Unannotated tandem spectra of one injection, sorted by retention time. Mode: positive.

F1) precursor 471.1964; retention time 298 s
strong (>30%): 261.104
medium (5-30%): 233.079 262.113 469.153
weak (<5%): 148.035 188.096 189.056 226.146 230.119 235.089 261.278 289.229 338.113 364.246 453.257 469.188 469.223 469.245

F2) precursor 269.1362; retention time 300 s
strong (>30%): 269.135
medium (5-30%): 267.158
weak (<5%): 99.047 113.096 141.126 170.052 171.066 189.141 196.055 199.041 207.116 215.014 222.197 249.067 251.084 251.134 251.197 259.136

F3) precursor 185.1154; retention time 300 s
strong (>30%): 185.114
medium (5-30%): 105.038 107.084

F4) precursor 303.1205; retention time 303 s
strong (>30%): 75.041 81.069 93.064 137.095 149.130 155.032 179.185 187.041 188.066 194.098 229.088 233.191 234.083 239.080 250.224 265.179 269.129 301.183

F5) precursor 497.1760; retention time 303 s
strong (>30%): 261.108 497.172
medium (5-30%): 262.116
weak (<5%): 137.132 233.076 259.088 267.126 294.214 295.113 335.212 337.101 338.038 338.090 381.089 462.240 495.118 495.190 495.252

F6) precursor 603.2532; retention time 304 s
strong (>30%): 261.108 365.132
medium (5-30%): 210.123 227.115 259.092 262.116 291.195 337.101 365.043 365.224 366.138 369.104
weak (<5%): 89.065 105.030 177.119 257.976 288.159 393.193

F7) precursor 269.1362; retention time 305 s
strong (>30%): 116.965 133.101 168.066 175.158 176.156 193.091 199.039 205.159 207.094 211.110 235.171 252.138 267.123 267.236

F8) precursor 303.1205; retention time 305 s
strong (>30%): 303.125
medium (5-30%): 137.063 145.085 163.072 277.093 283.003 287.216 301.144 301.203
weak (<5%): 195.140 201.102 212.104 227.057 231.216 233.077 246.076 255.142 288.134

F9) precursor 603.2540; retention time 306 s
strong (>30%): 261.107 365.135 366.138
medium (5-30%): 187.095 189.109 227.120 243.098 291.184 335.191 337.103 364.725 365.059 397.226 413.225 425.263 483.257 583.315 600.364

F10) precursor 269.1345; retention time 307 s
strong (>30%): 269.137
medium (5-30%): 97.065 111.070 142.084 147.121 154.121 155.031 159.120 179.104 184.088 205.110 205.181 208.141 235.168 241.141 249.184 253.205
weak (<5%): 251.160

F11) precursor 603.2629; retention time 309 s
strong (>30%): 365.132
medium (5-30%): 117.085 179.128 227.131 261.063 261.106 311.121 363.219 365.034 366.138 367.133 389.180 390.172 415.250 583.297 584.310 600.260 601.252

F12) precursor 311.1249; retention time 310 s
strong (>30%): 311.123
medium (5-30%): 105.011 105.062 133.096 135.074 149.062 165.165 171.119 174.100 175.105 259.203 263.198 277.208 291.201 292.206 293.203 293.236 295.230

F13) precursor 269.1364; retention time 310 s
strong (>30%): 269.135
medium (5-30%): 95.084 97.061 123.050 123.075 168.088 233.191 250.180 251.179 251.206
weak (<5%): 177.162 192.142 209.073 209.117 229.223 250.118 267.125 267.156

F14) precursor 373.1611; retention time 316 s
strong (>30%): 373.159
medium (5-30%): 131.087 149.055 151.109 155.070 162.056 163.037 173.128 209.121 239.104 241.162 246.230 259.124 265.162 341.097 353.265 371.227 371.271

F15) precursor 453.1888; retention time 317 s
strong (>30%): 453.186
medium (5-30%): 169.153 303.221 393.170 451.279
weak (<5%): 95.090 111.044 170.117 234.070 249.135 249.176 267.163 268.156 287.193 307.167 428.156 435.270 450.286

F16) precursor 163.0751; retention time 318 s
strong (>30%): 105.033 163.073
medium (5-30%): 101.090 103.061
weak (<5%): 107.071

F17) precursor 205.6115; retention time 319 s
strong (>30%): 159.097 165.048 165.169 187.100

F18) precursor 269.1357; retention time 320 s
strong (>30%): 269.137
medium (5-30%): 138.139 155.073 171.105 247.063 263.079 267.155
weak (<5%): 85.069 99.045 99.081 155.114 175.153 179.046 181.152 183.138 228.069 251.211 267.117

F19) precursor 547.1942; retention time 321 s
strong (>30%): 337.102
medium (5-30%): 233.077 234.084 335.220 338.107 545.344
weak (<5%): 234.056 261.099 336.219 337.228 339.109 544.350

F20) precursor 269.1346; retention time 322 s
strong (>30%): 269.136
medium (5-30%): 81.048 111.072 117.074 127.078 133.101 135.071 141.086 153.121 163.074 208.135 211.100 227.130 249.187 251.203 253.081 253.186 267.168

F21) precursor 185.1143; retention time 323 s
strong (>30%): 185.113
medium (5-30%): 105.029
weak (<5%): 105.000

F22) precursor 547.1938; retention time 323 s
strong (>30%): 337.105
medium (5-30%): 149.058 233.078 338.106 545.371
weak (<5%): 339.091 392.127 482.129 545.245

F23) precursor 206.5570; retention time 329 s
strong (>30%): 105.035
medium (5-30%): 94.062 104.970 126.989 129.059 149.095 160.974 163.100 169.104 177.001 179.999 189.124 195.044 197.010 197.999

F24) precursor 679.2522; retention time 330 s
strong (>30%): 337.102 365.134
medium (5-30%): 338.107 363.119 366.138 367.146

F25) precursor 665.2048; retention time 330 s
strong (>30%): 337.105
medium (5-30%): 149.066 338.104 349.151 349.199 351.110 351.195 352.190 353.052 353.080
weak (<5%): 161.115 213.117 263.088 303.238 337.009 352.225 354.078 371.204

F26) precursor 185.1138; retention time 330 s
strong (>30%): 185.113
medium (5-30%): 105.027 105.039 167.141

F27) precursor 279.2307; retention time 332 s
strong (>30%): 279.227
medium (5-30%): 93.072 95.090 105.071 133.104 159.118 181.161 191.141 195.093 203.180 211.166 215.025 218.159 245.140 245.224 260.181 261.189 261.224

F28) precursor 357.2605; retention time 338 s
strong (>30%): 357.259
medium (5-30%): 149.062 355.286
weak (<5%): 105.032 139.113 163.077 163.094 170.111 171.085 199.065 211.047 278.260 291.030 303.246 310.262 333.115 340.244 341.219

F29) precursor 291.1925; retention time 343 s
strong (>30%): 291.191
medium (5-30%): 275.188
weak (<5%): 86.107 91.056 93.065 96.059 107.072 133.083 143.073 151.104 152.112 168.139 177.052 191.148 192.125 207.201 219.177 239.180

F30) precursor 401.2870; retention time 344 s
strong (>30%): 401.285
weak (<5%): 118.128 149.064 161.062 163.073 175.152 193.151 199.130 207.145 229.043 243.074 332.195 345.142 385.302 397.992 399.078 399.261 399.304

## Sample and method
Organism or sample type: Homo sapiens
Acquired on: maXis
Study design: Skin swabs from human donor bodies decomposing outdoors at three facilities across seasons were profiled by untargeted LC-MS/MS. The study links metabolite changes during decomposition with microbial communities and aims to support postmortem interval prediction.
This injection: method: reverse phase C18, positive ESI, maXis II; material: skin swab; extract: 80% methanol; treatment: decomposition of donor body outdoors; clinical group: deceased
Dataset: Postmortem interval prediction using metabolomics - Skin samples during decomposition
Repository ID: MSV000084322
